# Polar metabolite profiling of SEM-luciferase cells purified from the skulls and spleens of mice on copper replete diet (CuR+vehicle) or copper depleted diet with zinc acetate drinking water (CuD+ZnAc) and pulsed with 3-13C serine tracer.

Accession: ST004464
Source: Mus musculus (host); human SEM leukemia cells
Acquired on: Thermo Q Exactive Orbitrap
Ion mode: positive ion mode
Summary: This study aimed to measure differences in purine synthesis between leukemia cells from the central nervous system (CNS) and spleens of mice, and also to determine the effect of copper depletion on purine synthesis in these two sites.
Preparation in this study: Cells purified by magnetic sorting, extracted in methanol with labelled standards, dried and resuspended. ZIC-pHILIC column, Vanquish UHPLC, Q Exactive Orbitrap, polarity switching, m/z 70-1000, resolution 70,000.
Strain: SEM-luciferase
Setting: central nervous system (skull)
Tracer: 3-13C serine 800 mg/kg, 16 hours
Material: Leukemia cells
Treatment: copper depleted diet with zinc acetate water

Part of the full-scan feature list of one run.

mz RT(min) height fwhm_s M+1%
377.112 8.02 2.7e5 21 -
104.135 8.02 2.2e5 11 -
480.054 8.02 2.1e5 6 -
313.131 8.02 2.1e5 28 -
396.177 8.02 2.0e5 18 -
424.341 8.02 1.5e5 9 -
392.043 8.02 1.4e5 9 -
169.985 8.04 9.9e5 7 -
215.068 8.04 8.7e5 10 -
686.065 8.04 4.2e5 11 47
147.067 8.04 3.3e5 9 -
409.067 8.04 2.5e5 11 -
351.062 8.04 2.1e5 11 -
236.973 8.04 2.1e5 13 -
130.044 8.05 7.2e5 6 -
458.075 8.05 6.0e5 17 -
323.967 8.05 2.8e5 13 -
427.075 8.05 2.6e5 13 -
350.310 8.05 1.8e5 21 -
583.081 8.07 3.5e5 13 -
97.028 8.07 2.9e5 10 -
189.030 8.07 2.6e5 23 -
94.045 8.07 2.5e5 19 -
367.131 8.07 2.5e5 18 -
130.088 8.07 1.9e5 7 -
326.007 8.07 1.6e5 7 -
598.065 8.09 6.4e5 9 -
292.104 8.09 5.2e5 10 -
723.080 8.09 5.2e5 7 -
538.987 8.09 4.9e5 17 -
163.977 8.09 4.7e5 14 -
708.097 8.09 3.6e5 8 -
473.056 8.09 3.4e5 8 -
104.102 8.09 3.3e5 11 -
535.054 8.09 3.1e5 10 -
289.002 8.09 3.1e5 26 -
464.007 8.09 2.9e5 14 -
230.040 8.09 2.2e5 14 -
142.086 8.09 2.2e5 11 -
71.939 8.09 2.1e5 69 -
449.025 8.11 8.7e5 16 22
73.790 8.11 6.7e5 14 -
582.557 8.11 5.8e5 8 -
378.028 8.11 5.7e5 9 -
449.011 8.11 5.3e5 16 -
73.789 8.11 5.2e5 14 -
147.027 8.11 5.0e5 9 -
278.077 8.11 4.8e5 41 -
149.999 8.11 4.5e5 16 -
125.983 8.11 4.1e5 14 -
268.077 8.11 4.0e5 23 -
518.059 8.11 3.9e5 9 -
426.025 8.11 3.8e5 19 -
518.028 8.11 3.1e5 13 -
413.984 8.11 2.7e5 31 -
570.424 8.11 2.7e5 29 -
559.125 8.11 2.6e5 13 -
611.053 8.11 2.4e5 19 -
102.074 8.11 2.3e5 22 -
73.901 8.11 2.2e5 13 -
648.028 8.11 2.1e5 14 -
71.938 8.11 2.0e5 37 -
415.006 8.11 1.9e5 17 -
459.047 8.11 1.9e5 21 -
325.011 8.11 1.7e5 6 -
245.107 8.11 1.7e5 9 -
119.081 8.11 1.4e5 11 -
393.061 8.13 3.2e5 29 -
645.064 8.13 3.0e5 11 -
97.028 8.13 3.0e5 10 -
73.900 8.13 2.1e5 13 -
277.093 8.13 2.0e5 22 -
848.102 8.13 1.7e5 8 -
520.050 8.15 7.0e5 10 46
914.118 8.15 6.8e5 11 62
626.945 8.15 3.1e5 19 -
110.027 8.15 3.0e5 17 -
169.043 8.15 3.0e5 14 -
554.045 8.15 2.1e5 5 -
531.039 8.15 2.0e5 10 -
80.964 8.15 2.0e5 5 -
366.120 8.15 1.6e5 9 -
552.048 8.17 8.9e5 11 -
127.018 8.17 8.8e5 15 -
130.054 8.17 8.1e5 25 -
397.998 8.17 5.3e5 13 -
172.079 8.17 4.8e5 25 -
751.063 8.17 4.6e5 9 -
322.063 8.17 3.2e5 17 -
824.063 8.17 3.0e5 11 -
444.069 8.17 2.8e5 15 -
227.099 8.17 1.7e5 7 -
332.548 8.19 1.0e6 9 -
333.093 8.19 6.4e5 50 -
136.039 8.19 3.5e5 40 -
542.034 8.19 3.5e5 14 -
388.015 8.19 3.2e5 8 -
158.096 8.19 2.9e5 49 -
137.045 8.19 2.5e5 34 -
656.054 8.19 2.2e5 11 -
